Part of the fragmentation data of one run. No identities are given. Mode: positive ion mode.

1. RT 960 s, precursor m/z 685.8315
m/e|INTENSITY
196.1486|112
213.9640|148
285.1094|105
300.2303|151
371.2197|141
377.2094|141
429.0704|102
431.2209|129
490.6783|133
508.3363|108
511.1818|107
513.2722|118
515.4107|162
528.2692|124
541.2955|100
542.5532|106
593.5515|100
607.2716|109
616.5543|113
617.5235|999
618.3623|124
618.6376|111
623.4710|115
639.8000|145
640.2845|866
641.3099|462
642.3036|141
647.3926|194
648.4930|471
651.2961|301
666.6064|190
667.5106|288
668.3325|98
681.4328|226
683.3557|294
683.5803|100

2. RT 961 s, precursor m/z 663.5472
m/e|INTENSITY
336.1694|199
337.0991|34
449.2867|76
489.4027|57
495.2719|263
496.2639|130
549.3196|230
550.3112|61
551.3033|826
552.2799|294
607.3255|999
608.2991|273

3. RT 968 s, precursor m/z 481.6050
m/e|INTENSITY
325.1730|182
326.2151|43
355.1967|999
356.1901|195
453.2733|58

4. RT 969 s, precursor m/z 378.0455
m/e|INTENSITY
109.1306|210
131.0050|105
142.9978|107
157.0265|503
159.1362|721
160.0917|201
171.1285|668
182.9587|118
185.1049|105
195.1658|120
197.0734|440
198.0406|157
199.1383|140
209.1004|247
210.9405|134
211.1845|122
213.1305|179
224.0843|91
227.2039|107
228.1990|99
251.1584|597
252.1626|123
253.1669|741
254.2366|103
268.0223|102
269.2045|230
279.0200|125
283.0939|227
293.1933|999
294.2200|213
295.2399|239
297.1911|211
298.2389|106
307.1608|485
309.2357|161
336.8820|100

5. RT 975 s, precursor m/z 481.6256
m/e|INTENSITY
239.0752|56
283.1582|110
325.1951|212
326.1479|21
355.1826|999
356.1828|209
453.2475|74
454.2541|24
463.3226|25
465.2803|39

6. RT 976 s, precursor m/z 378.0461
m/e|INTENSITY
155.0726|131
157.0880|371
158.0054|121
159.1020|484
171.0913|483
173.1293|81
181.0985|79
183.0334|217
185.1384|158
195.0786|139
197.0591|315
198.1267|81
199.1192|144
209.0903|80
211.0902|181
223.1053|177
225.1405|115
227.1381|81
239.1728|153
249.1505|249
250.1271|366
251.1078|589
252.1604|302
253.1607|634
267.2527|88
269.1882|115
281.2689|103
283.1572|167
292.1442|97
293.1484|999
294.1935|174
295.1684|159
297.2022|239
306.2032|105
307.1464|238
309.2047|85

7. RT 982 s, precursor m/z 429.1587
m/e|INTENSITY
137.0751|64
137.9905|49
144.9670|57
149.0814|55
163.0915|191
164.0544|47
165.0712|999
166.0089|96
175.1238|101
177.0962|138
189.1002|91
191.0831|117
205.0710|184
206.0623|50
215.1203|60
219.0439|124
226.8548|62
232.1787|42
233.1803|93
261.1723|77
301.1249|44
311.2635|78
317.3156|49
362.8555|59
365.4189|43
369.2406|58
385.3518|67
392.2886|112
393.2172|53
401.3263|304
402.2812|102
409.3121|242
410.0315|54
410.3409|145
411.3141|355
412.3087|92

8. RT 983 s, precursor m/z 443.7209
m/e|INTENSITY
161.0373|75
203.0271|101
209.1049|107
217.0505|105
219.2076|68
220.9595|80
227.0858|67
237.0531|65
259.0547|168
261.0884|999
262.1129|118
271.1469|73
283.0765|71
308.8028|97
314.1196|66
317.0866|145
339.1136|80
343.0994|90
345.2230|98
359.1685|83
373.2355|211
383.3401|68
385.0515|73
385.3352|87
387.2959|68
391.3939|91
393.2718|188
397.2474|78
397.9283|90
401.3230|134
409.2382|156
414.8663|81
424.1916|131
425.2243|235
426.2639|115
427.3290|819

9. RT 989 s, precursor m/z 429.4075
m/e|INTENSITY
148.0473|190
163.0858|138
165.0283|239
175.0771|121
203.1480|128
215.1064|118
219.0889|129
224.9906|181
226.8592|260
241.1249|131
245.1607|258
247.1914|154
257.2196|151
261.0938|802
267.0760|154
283.1567|110
285.1294|179
287.2234|126
290.9594|135
301.1399|220
309.2284|376
311.3060|723
312.0219|114
315.0842|162
327.2679|143
362.7674|154
383.2520|145
384.3213|122
392.2668|508
393.3459|310
401.4289|122
409.3116|914
409.9796|135
410.2580|999
411.3210|518
412.8969|112

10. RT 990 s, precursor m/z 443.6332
m/e|INTENSITY
162.9520|66
171.0218|64
213.0569|135
216.1937|64
216.9146|101
243.1398|103
245.0842|55
261.0823|999
262.0218|87
271.0683|64
274.1465|58
280.2038|72
286.8577|88
306.8232|247
308.8876|230
311.2576|94
315.0934|97
317.2935|60
318.1675|61
328.1156|62
333.1484|69
343.1545|78
383.3692|72
387.0235|111
393.2718|140
396.7300|70
397.2148|69
399.2233|76
407.3142|58
415.0710|78
421.1860|107
423.2509|76
424.2591|136
425.3121|174
426.3830|169
427.3153|697

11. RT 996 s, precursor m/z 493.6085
m/e|INTENSITY
269.1049|159
381.2353|999
382.2334|204
383.2425|25

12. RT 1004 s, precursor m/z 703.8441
m/e|INTENSITY
233.0843|43
248.8659|27
263.0681|160
264.1458|30
285.0127|40
285.1721|30
350.1782|85
384.0844|22
415.3337|21
419.1730|340
420.2282|110
423.4907|29
456.3930|60
470.1468|62
525.1472|75
561.5323|27
563.7718|71
569.3589|999
570.3123|208
570.4745|103
571.4486|167
573.2379|174
574.7074|47
577.3198|74
598.3347|25
608.5840|22
635.3956|533
636.4034|240
636.6270|34
645.3039|36
669.2719|24
670.2466|53
684.2363|37
685.2923|139

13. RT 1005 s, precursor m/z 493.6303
m/e|INTENSITY
156.0186|25
184.0218|27
187.0156|24
192.0696|23
199.1346|29
227.0926|27
233.0855|25
243.0809|24
261.1969|23
268.1075|27
269.0902|188
277.1982|28
282.1981|23
287.1181|31
311.2539|22
323.0126|29
331.1782|26
350.2254|32
355.2427|21
367.1941|68
381.2367|999
382.2457|246
393.2260|21
433.1176|25
437.3441|31
443.4834|32
445.2913|22
446.1500|61
447.3696|62
448.2439|23
449.1755|49
462.2289|23
463.5258|22
475.2785|52
476.3358|61
477.3341|36

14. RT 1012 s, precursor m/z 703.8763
m/e|INTENSITY
222.9592|116
232.0412|153
263.1329|309
313.1167|209
339.2526|978
340.2903|274
349.1718|113
350.2091|593
364.3030|146
389.0729|161
405.7110|126
419.1714|999
420.1783|156
475.2722|111
503.3615|140
523.8344|145
528.0851|109
531.3028|135
561.4166|520
562.3442|359
569.3137|835
570.2821|374
575.2786|127
577.3040|177
587.9908|102
633.3803|192
635.4359|144
636.4292|129
643.4868|113
645.4335|128
653.3347|98
657.4549|141
658.8969|116
685.4244|193
686.2407|198
701.5571|234

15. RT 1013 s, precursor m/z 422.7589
m/e|INTENSITY
134.0883|229
135.0407|32
148.1095|137
149.1127|33
162.1229|29
195.0836|48
296.2411|81
322.2687|64
323.2498|34
336.2556|999
337.2579|343
338.2703|107
350.2511|113
351.1957|91
377.2346|43

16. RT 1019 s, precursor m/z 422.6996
m/e|INTENSITY
134.0927|149
148.1357|124
149.1299|22
210.0187|20
239.1333|26
296.2475|59
322.2845|107
323.2132|37
336.2299|999
337.2643|418
338.2911|46
350.2567|123
351.2979|68
364.2672|22
365.3275|22

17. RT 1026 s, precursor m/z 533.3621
m/e|INTENSITY
149.1779|34
177.0219|27
178.9905|28
195.0686|943
196.0148|61
251.0478|284
251.9979|41
256.8665|23
264.2095|37
305.1189|23
306.2406|21
333.2237|24
339.2797|196
341.0218|45
349.1142|235
350.1156|26
361.2776|125
362.3412|36
366.3967|41
370.9594|23
376.2434|26
384.3656|29
400.3038|46
410.8693|29
412.2719|30
421.3641|30
429.4303|28
438.3346|39
464.1156|35
471.2566|46
486.3416|33
493.8053|22
514.4769|35
515.0538|22
515.3102|55
531.3433|999

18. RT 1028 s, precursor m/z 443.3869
m/e|INTENSITY
161.0683|66
175.0404|87
196.1781|60
199.0128|112
217.1730|71
234.2406|84
245.0141|63
261.0693|999
262.0336|107
274.9789|95
277.2042|66
281.2699|65
283.2663|58
297.1873|61
303.0709|88
308.7820|101
315.1790|86
371.2591|81
373.2823|76
379.1469|54
380.1781|53
384.2973|54
385.4132|78
386.2321|53
387.3827|58
397.2500|89
398.2243|91
407.2633|63
408.4170|64
423.3642|101
424.2154|258
424.3908|81
425.3763|193
426.2363|116
427.2937|126
441.3237|174

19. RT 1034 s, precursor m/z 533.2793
m/e|INTENSITY
175.1537|35
195.0869|788
196.0043|58
208.8663|26
219.0842|24
221.0409|26
224.1530|53
245.1012|41
251.0664|314
252.0687|47
276.2718|27
339.2793|156
340.2057|37
349.1647|210
350.0721|112
355.2093|35
356.2726|36
361.2672|77
377.2157|47
421.3864|34
451.2670|33
452.4130|34
459.2584|25
460.2407|29
474.3365|35
476.0851|34
476.3731|25
485.3580|39
488.3433|67
490.3031|25
513.3976|26
514.3348|45
516.1554|30
517.3026|46
525.3969|26
531.3350|999

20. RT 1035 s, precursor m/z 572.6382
m/e|INTENSITY
187.1802|21
201.0497|21
257.2415|278
258.2604|41
263.2043|23
274.2574|41
275.2336|137
280.2631|186
281.2307|41
322.2593|46
340.3370|32
536.5065|92
537.4802|50
554.4850|999
555.4758|419
556.3824|38

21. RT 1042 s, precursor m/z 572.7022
m/e|INTENSITY
187.1857|32
215.0446|20
231.1831|27
257.2617|270
258.1703|40
275.2280|135
277.2258|26
280.2186|172
281.1997|28
283.1580|21
322.3204|61
323.2905|30
340.2796|29
371.2326|43
376.1884|24
393.1832|59
394.2883|32
455.2918|30
473.3306|22
474.3030|24
526.2521|27
527.3581|22
530.2952|20
536.4993|51
537.5010|50
538.4761|25
541.2618|24
542.3706|25
553.2019|22
554.4545|999
555.5049|427
556.4294|55
556.6210|22

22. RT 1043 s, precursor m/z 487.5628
m/e|INTENSITY
146.9593|66
175.0029|104
189.0676|82
209.0843|82
228.1788|64
229.1621|74
243.0288|60
244.1158|97
261.0914|117
287.1659|81
288.1937|59
305.1160|999
315.2038|154
318.0845|129
336.0916|86
356.2405|61
359.1718|58
377.2296|100
384.2313|62
386.2042|81
395.4594|60
411.2065|58
420.8970|68
426.9908|67
429.2626|65
437.2696|125
439.4139|67
441.2489|112
443.2813|327
444.3019|60
445.6788|72
458.2758|65
468.4302|118
469.3592|147
471.2015|102
471.4392|87

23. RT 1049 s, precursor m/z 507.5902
m/e|INTENSITY
155.0858|40
177.0644|38
195.0403|999
196.0390|83
239.1068|33
242.9225|32
246.1984|38
251.0421|621
252.0912|119
253.1172|51
255.2717|31
257.0593|41
264.2091|33
265.2091|33
277.2039|48
297.2737|49
300.0849|47
313.2602|224
314.2349|109
335.1670|84
345.4008|42
348.0717|40
349.1582|69
350.1475|143
375.3361|49
381.1329|57
393.2045|39
421.1643|113
446.3909|40
458.4229|31
461.1905|55
463.3061|70
488.4057|44
490.4523|38
491.2401|37
505.4435|62

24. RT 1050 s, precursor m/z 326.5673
m/e|INTENSITY
186.2108|999
187.1756|148
269.0747|39
295.0536|28
308.1533|26

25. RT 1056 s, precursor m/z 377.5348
m/e|INTENSITY
155.0618|53
157.1099|56
169.0815|29
171.1167|55
183.1007|101
185.0951|69
195.0535|53
197.1429|85
199.1328|55
209.1443|69
211.1142|75
213.0918|31
223.1377|52
225.1061|58
227.1262|83
237.1467|72
239.1509|35
251.1750|370
252.1178|89
253.1587|198
254.1165|51
265.1340|39
269.2203|122
279.2136|73
280.1677|35
283.1939|211
293.2123|999
294.2047|215
295.2571|33
297.1968|131
298.2581|34
307.1787|219
308.2379|38
309.2245|49
311.2959|52
335.2299|77

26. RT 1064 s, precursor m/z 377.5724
m/e|INTENSITY
143.0214|31
155.1008|52
157.0982|55
159.1951|30
171.1291|42
183.0646|113
185.1012|35
195.1180|33
197.1342|47
199.0893|61
201.1680|33
209.0121|36
213.1669|74
219.1782|31
223.1375|68
225.0911|51
227.0806|73
237.1184|55
239.1721|37
251.1665|293
252.1415|99
253.1705|178
254.1427|76
265.1461|62
269.1622|71
279.2197|62
283.2088|125
284.2211|50
293.1895|999
294.1770|234
297.2512|142
307.1887|111
308.2239|76
311.0138|37
321.1691|59
335.1312|32

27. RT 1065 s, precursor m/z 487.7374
m/e|INTENSITY
175.0121|195
175.9282|79
179.9272|85
188.9782|120
229.1062|81
233.1223|180
269.3351|154
272.1155|92
280.1239|113
305.0883|999
305.9280|78
306.1989|165
337.1353|146
339.2061|191
341.2688|131
359.1490|74
359.8341|105
363.1522|104
370.1363|84
381.4201|82
389.0978|91
423.1556|80
427.4164|88
439.3756|143
441.2114|135
442.1074|134
445.3402|83
448.0846|97
452.2838|120
463.7751|82
468.4867|98
469.2995|179
469.5208|110
470.2226|118
470.4321|74
471.2048|285

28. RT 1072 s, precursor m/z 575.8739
m/e|INTENSITY
162.2093|47
235.1158|817
236.0124|92
259.2608|55
263.0859|54
276.1925|88
291.0800|999
292.1006|198
313.1776|60
319.1076|75
323.1607|55
335.1471|49
340.2436|52
341.2033|67
379.1468|49
393.1419|134
407.7097|52
448.3032|56
492.2670|101
494.7719|48
495.0876|78
509.6786|70
514.3667|68
516.5237|59
523.3700|49
532.9647|67
547.4221|96
549.1781|48
556.4457|124
557.1474|85
557.4362|78
558.4153|201
559.3391|99
560.0848|61
566.9906|74
569.2043|121

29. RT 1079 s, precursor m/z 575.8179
m/e|INTENSITY
215.1848|86
235.0815|999
236.0533|65
237.2690|63
259.3083|92
281.2710|57
282.0826|66
291.1400|787
292.1530|162
314.1620|72
333.0068|70
336.0925|156
336.9510|56
337.1417|81
341.3539|159
359.0862|58
392.2016|53
405.3002|57
427.2410|62
447.0928|72
477.4802|90
503.6770|55
521.5087|87
531.3572|81
532.0673|95
533.4118|117
538.5483|87
547.2313|65
556.4835|248
557.1451|90
557.4149|156
558.5557|71
559.1689|77
560.3676|79
562.3034|69
565.9363|60

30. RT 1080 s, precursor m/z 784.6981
m/e|INTENSITY
337.1475|198
412.2720|153
425.2720|155
467.2164|153
502.3183|270
504.3793|417
522.3525|187
527.3549|351
565.3282|179
575.5650|251
577.5219|183
599.4486|333
601.4736|999
602.5678|346
603.3926|177
611.4338|240
612.4150|166
613.4056|208
643.4716|431
675.3852|162
722.5996|208
736.5063|272
737.3088|156
738.1667|248
759.2356|225
760.7488|193
761.0702|298
764.6223|163
765.2988|267
766.0440|197
767.5806|391
769.5522|174
772.3770|204
778.2425|185
778.5660|469
779.4103|543

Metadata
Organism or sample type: Fungi
Instrument: amaZon X
Preparation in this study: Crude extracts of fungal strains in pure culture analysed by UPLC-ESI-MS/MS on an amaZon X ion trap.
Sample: setting: root endosphere isolate; method: UPLC-ESI-MS/MS, amaZon X; material: crude extract of pure fungal culture
Study: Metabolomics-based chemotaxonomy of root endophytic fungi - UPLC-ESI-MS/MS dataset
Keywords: Endophytes, Fungi
Repository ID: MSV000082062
